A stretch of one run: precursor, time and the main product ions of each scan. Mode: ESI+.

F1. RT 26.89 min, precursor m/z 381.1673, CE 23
Large, above 30% of base peak at m/z 381.1670.
Small, below 10% at m/z 176.0177, 223.7766.

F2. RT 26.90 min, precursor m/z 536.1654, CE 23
Large, above 30% of base peak at m/z 281.0503, 299.0614, 415.0363, 503.1073.
Medium, 10-30% at m/z 58.0414, 174.1089, 272.9789, 349.0861.

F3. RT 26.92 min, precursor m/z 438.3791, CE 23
Large, above 30% of base peak at m/z 65.0389, 89.0598, 101.0486, 140.0025, 202.0659, 239.1492, 268.8815, 298.1273, 377.8176.

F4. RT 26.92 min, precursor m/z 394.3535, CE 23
Large, above 30% of base peak at m/z 132.8793, 202.9471, 209.1169, 247.1666, 275.8027, 298.8986, 394.3515.

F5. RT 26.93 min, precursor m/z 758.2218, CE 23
Large, above 30% of base peak at m/z 184.0738, 281.0500, 299.0645, 301.0589, 577.5172.
Medium, 10-30% at m/z 80.9480.

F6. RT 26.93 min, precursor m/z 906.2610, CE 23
Large, above 30% of base peak at m/z 107.9669, 141.1596, 144.1553, 179.1257, 183.0837, 299.0597, 333.1632, 355.0711, 413.9359, 424.2242, 429.0872, 433.7642, 504.9701, 637.0867, 722.1348, 862.2388, 866.9861.
Medium, 10-30% at m/z 194.1518.

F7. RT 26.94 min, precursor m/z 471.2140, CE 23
Large, above 30% of base peak at m/z 471.2137.
Small, below 10% at m/z 102.9583, 116.0722, 137.8235, 229.2406, 320.3861.

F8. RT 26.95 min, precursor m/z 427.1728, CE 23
Large, above 30% of base peak at m/z 427.1725.
Small, below 10% at m/z 61.9794, 108.0922, 150.9913, 157.8365, 171.9210, 188.8329, 219.0997, 235.1931, 244.1817, 275.1628, 324.3266.

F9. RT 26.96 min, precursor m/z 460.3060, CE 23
Large, above 30% of base peak at m/z 50.0412, 120.9961, 222.1494, 261.2737.

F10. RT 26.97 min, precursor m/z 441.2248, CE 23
Large, above 30% of base peak at m/z 441.2244.
Small, below 10% at m/z 174.1841, 361.7285.

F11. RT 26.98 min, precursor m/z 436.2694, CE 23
Large, above 30% of base peak at m/z 54.0292, 61.0070, 98.9105, 113.0818, 152.9863, 187.8904, 228.2834, 243.3022, 374.1811.

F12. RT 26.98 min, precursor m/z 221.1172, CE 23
Large, above 30% of base peak at m/z 221.1171.
Medium, 10-30% at m/z 90.9767.
Small, below 10% at m/z 88.9777, 125.9831, 129.9880, 193.1219, 206.0086.

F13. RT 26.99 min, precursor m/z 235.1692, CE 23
Large, above 30% of base peak at m/z 235.1691.
Small, below 10% at m/z 229.8380.

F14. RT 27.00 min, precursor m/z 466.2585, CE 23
Large, above 30% of base peak at m/z 170.0905, 184.1358, 198.0866, 238.9816, 306.1357, 367.8396, 390.4206.

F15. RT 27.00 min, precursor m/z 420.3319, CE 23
Large, above 30% of base peak at m/z 51.0257, 86.8655, 105.9485, 110.9406, 132.1429, 317.2740.

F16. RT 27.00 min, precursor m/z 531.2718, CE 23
Large, above 30% of base peak at m/z 531.2710.
Small, below 10% at m/z 104.0757, 144.8662, 154.9098, 498.5732.

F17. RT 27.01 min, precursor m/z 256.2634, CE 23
Large, above 30% of base peak at m/z 256.2631.

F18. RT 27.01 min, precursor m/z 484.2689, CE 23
Large, above 30% of base peak at m/z 484.2741.
Medium, 10-30% at m/z 89.0598, 467.3600.
Small, below 10% at m/z 68.0348, 111.8864, 160.0758, 265.1161, 354.9195, 391.2478, 437.9697.

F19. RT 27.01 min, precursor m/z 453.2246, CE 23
Large, above 30% of base peak at m/z 453.2247.
Small, below 10% at m/z 57.8955, 193.2440, 202.7933.

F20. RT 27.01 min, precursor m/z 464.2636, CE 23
Large, above 30% of base peak at m/z 128.9227, 203.0694, 300.0053.

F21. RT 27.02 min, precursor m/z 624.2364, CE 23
Large, above 30% of base peak at m/z 68.0778, 70.0601, 87.0929, 147.9708, 154.1154, 180.1886, 240.9364, 295.1037, 369.1204, 559.4812, 567.7021, 618.4050.

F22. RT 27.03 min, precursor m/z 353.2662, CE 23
Large, above 30% of base peak at m/z 353.2663.
Small, below 10% at m/z 56.9333, 80.8760, 90.0622, 123.1083, 180.8739, 202.0656.

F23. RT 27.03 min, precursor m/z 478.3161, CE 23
Large, above 30% of base peak at m/z 81.8863, 187.8865, 217.0878, 337.2475.

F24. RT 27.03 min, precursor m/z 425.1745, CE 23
Large, above 30% of base peak at m/z 425.1746.
Small, below 10% at m/z 65.0373, 155.8976, 210.8831.

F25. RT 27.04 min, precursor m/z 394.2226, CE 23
Large, above 30% of base peak at m/z 209.1170, 233.0961, 301.0760.

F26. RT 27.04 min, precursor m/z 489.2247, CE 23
Large, above 30% of base peak at m/z 489.2253.
Small, below 10% at m/z 88.9780, 144.0678, 198.1315, 418.9953.

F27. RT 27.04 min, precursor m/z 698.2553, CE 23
Large, above 30% of base peak at m/z 221.0846, 239.0949, 295.1027, 299.0604, 369.1223, 525.7623.
Medium, 10-30% at m/z 119.9653, 139.1214, 480.7966.

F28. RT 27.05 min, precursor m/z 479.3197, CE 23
Large, above 30% of base peak at m/z 68.9406, 95.0035, 117.0301, 131.9342, 202.0888, 232.8920, 419.1346, 461.5013.

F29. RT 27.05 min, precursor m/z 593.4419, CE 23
Large, above 30% of base peak at m/z 133.0863, 156.1689, 296.2518, 355.0692, 499.6881.

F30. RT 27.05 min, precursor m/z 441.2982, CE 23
Large, above 30% of base peak at m/z 441.2951.
Small, below 10% at m/z 176.9073.

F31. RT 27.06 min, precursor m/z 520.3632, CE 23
Large, above 30% of base peak at m/z 62.9572, 117.9985, 194.9947, 420.2775.

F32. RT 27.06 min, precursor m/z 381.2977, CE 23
Large, above 30% of base peak at m/z 381.2982.
Small, below 10% at m/z 50.9195, 59.8949, 95.9772, 97.0278, 106.1235, 145.9338, 233.1741.

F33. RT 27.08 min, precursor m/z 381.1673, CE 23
Large, above 30% of base peak at m/z 381.1675.
Small, below 10% at m/z 54.0661, 173.9503, 202.0656, 327.9140.

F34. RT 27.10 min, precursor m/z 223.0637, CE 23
Large, above 30% of base peak at m/z 223.0637.
Medium, 10-30% at m/z 202.0889, 220.0179.
Small, below 10% at m/z 59.0653, 74.0364, 97.1211, 102.9681, 118.8688.

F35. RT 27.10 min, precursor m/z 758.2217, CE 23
Large, above 30% of base peak at m/z 299.0616, 355.0701, 359.0283, 415.0361, 429.0890, 503.1072.
Medium, 10-30% at m/z 184.0736, 221.0844, 239.0955, 281.0508, 341.0194.
Small, below 10% at m/z 149.0450, 167.0557, 225.0434, 295.1035, 355.0965, 429.1242, 758.2213.

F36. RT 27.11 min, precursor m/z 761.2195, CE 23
Large, above 30% of base peak at m/z 184.0731, 299.0619.
Medium, 10-30% at m/z 80.9479, 149.0450, 221.0844, 300.0634, 301.0599, 302.0590, 356.0694, 357.0685, 358.0668, 360.0255, 415.0366, 416.0389, 417.0370, 430.0898, 432.0845, 506.1050.

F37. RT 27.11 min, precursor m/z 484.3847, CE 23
Large, above 30% of base peak at m/z 210.9645, 331.9677, 352.0209, 388.1163, 399.1801, 467.3575.

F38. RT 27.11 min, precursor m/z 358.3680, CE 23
Large, above 30% of base peak at m/z 358.3678.
Small, below 10% at m/z 57.8940, 164.0589.

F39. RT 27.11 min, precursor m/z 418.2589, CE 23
Large, above 30% of base peak at m/z 136.0274, 147.9053, 151.9788, 163.0596, 208.0467, 260.0179, 380.2590, 386.0421.

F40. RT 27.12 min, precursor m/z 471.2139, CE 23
Large, above 30% of base peak at m/z 471.2146.
Small, below 10% at m/z 220.8076, 237.1317, 342.3461, 347.8994.

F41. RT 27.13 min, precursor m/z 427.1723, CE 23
Large, above 30% of base peak at m/z 427.1723.
Small, below 10% at m/z 59.9206, 84.8787, 103.9688, 157.8311, 274.0952, 369.9833, 370.2732, 371.2214, 414.3106.

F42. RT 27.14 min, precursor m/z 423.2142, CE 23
Large, above 30% of base peak at m/z 423.2137.
Small, below 10% at m/z 89.0597, 89.9972, 118.1212, 179.1260, 211.8107, 219.9458, 316.7245, 380.8989, 410.0491.

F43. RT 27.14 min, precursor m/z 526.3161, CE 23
Large, above 30% of base peak at m/z 56.0411, 117.1084, 120.9880, 133.0859, 211.0082, 327.2016.

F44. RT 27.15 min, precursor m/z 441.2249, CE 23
Large, above 30% of base peak at m/z 441.2246.
Small, below 10% at m/z 218.0172, 279.9403, 384.1145, 397.2325.

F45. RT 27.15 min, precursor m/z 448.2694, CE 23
Large, above 30% of base peak at m/z 55.0586, 88.0929, 135.8892, 185.8271, 244.1936, 344.9670, 363.0480, 430.1483.

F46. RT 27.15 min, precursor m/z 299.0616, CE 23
Large, above 30% of base peak at m/z 127.0330, 160.1716, 225.1277, 299.0612.

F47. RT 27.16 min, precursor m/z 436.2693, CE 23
Large, above 30% of base peak at m/z 88.8750, 90.0423, 95.1147, 312.8097, 393.8395.

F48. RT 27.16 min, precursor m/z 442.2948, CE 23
Large, above 30% of base peak at m/z 324.3549, 385.9004, 430.0656, 442.3012.
Medium, 10-30% at m/z 86.0997, 157.8055, 364.6657.

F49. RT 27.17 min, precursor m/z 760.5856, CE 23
Large, above 30% of base peak at m/z 184.0735, 299.0618, 300.0626, 301.0585, 355.0705, 359.0292, 417.0346, 431.0866, 505.1068.
Medium, 10-30% at m/z 221.0846, 239.0954, 281.0520, 356.0710, 357.0698, 361.0268, 429.0889, 430.0894, 504.1093.

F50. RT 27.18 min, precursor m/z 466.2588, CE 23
Large, above 30% of base peak at m/z 71.8824, 87.1096, 182.1717, 183.0138, 209.7787, 235.7645, 248.9276, 300.0454, 336.7612, 421.2676.

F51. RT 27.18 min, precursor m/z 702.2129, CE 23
Large, above 30% of base peak at m/z 112.9686, 116.9470, 230.2163, 248.0790, 263.0414, 287.8890, 656.4500.

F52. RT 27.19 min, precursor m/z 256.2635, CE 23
Large, above 30% of base peak at m/z 256.2633.

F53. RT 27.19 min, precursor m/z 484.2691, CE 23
Large, above 30% of base peak at m/z 484.2739.
Medium, 10-30% at m/z 89.0597, 428.2875.
Small, below 10% at m/z 133.0865, 166.9126.

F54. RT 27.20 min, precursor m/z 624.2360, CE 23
Large, above 30% of base peak at m/z 115.9404, 176.1517, 202.0889, 221.0851, 239.0949, 369.1207, 390.0601.

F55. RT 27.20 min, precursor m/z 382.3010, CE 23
Large, above 30% of base peak at m/z 382.3011.
Small, below 10% at m/z 91.8674, 143.9073, 194.9002, 268.9005, 331.0878.

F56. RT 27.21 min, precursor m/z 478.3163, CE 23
Large, above 30% of base peak at m/z 75.9573, 137.9263, 180.9959, 181.0452, 182.8500, 372.6762.

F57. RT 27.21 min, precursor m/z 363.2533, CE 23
Large, above 30% of base peak at m/z 89.9679, 112.0557, 233.0545.

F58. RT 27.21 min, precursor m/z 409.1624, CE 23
Large, above 30% of base peak at m/z 409.1619.
Small, below 10% at m/z 73.9053, 75.9701, 134.1396, 145.0142, 208.0766.

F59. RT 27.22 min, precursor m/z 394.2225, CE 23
Large, above 30% of base peak at m/z 80.1116, 109.0892, 157.0082, 202.0889, 245.8722, 292.1466, 331.2969.

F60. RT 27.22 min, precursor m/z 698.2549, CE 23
Large, above 30% of base peak at m/z 130.9191, 149.9519, 221.0843, 239.0953, 295.1032, 369.1220, 638.4402, 667.4513, 667.5258.
Medium, 10-30% at m/z 171.9998, 223.2009.

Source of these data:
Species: Homo sapiens
Mass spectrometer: Thermo Orbitrap Exploris 240
Material: cultured fibroblast cells
Strain: HFF-hTERT fibroblasts
Treatment: mock infection
Time: 72 hours post infection
Run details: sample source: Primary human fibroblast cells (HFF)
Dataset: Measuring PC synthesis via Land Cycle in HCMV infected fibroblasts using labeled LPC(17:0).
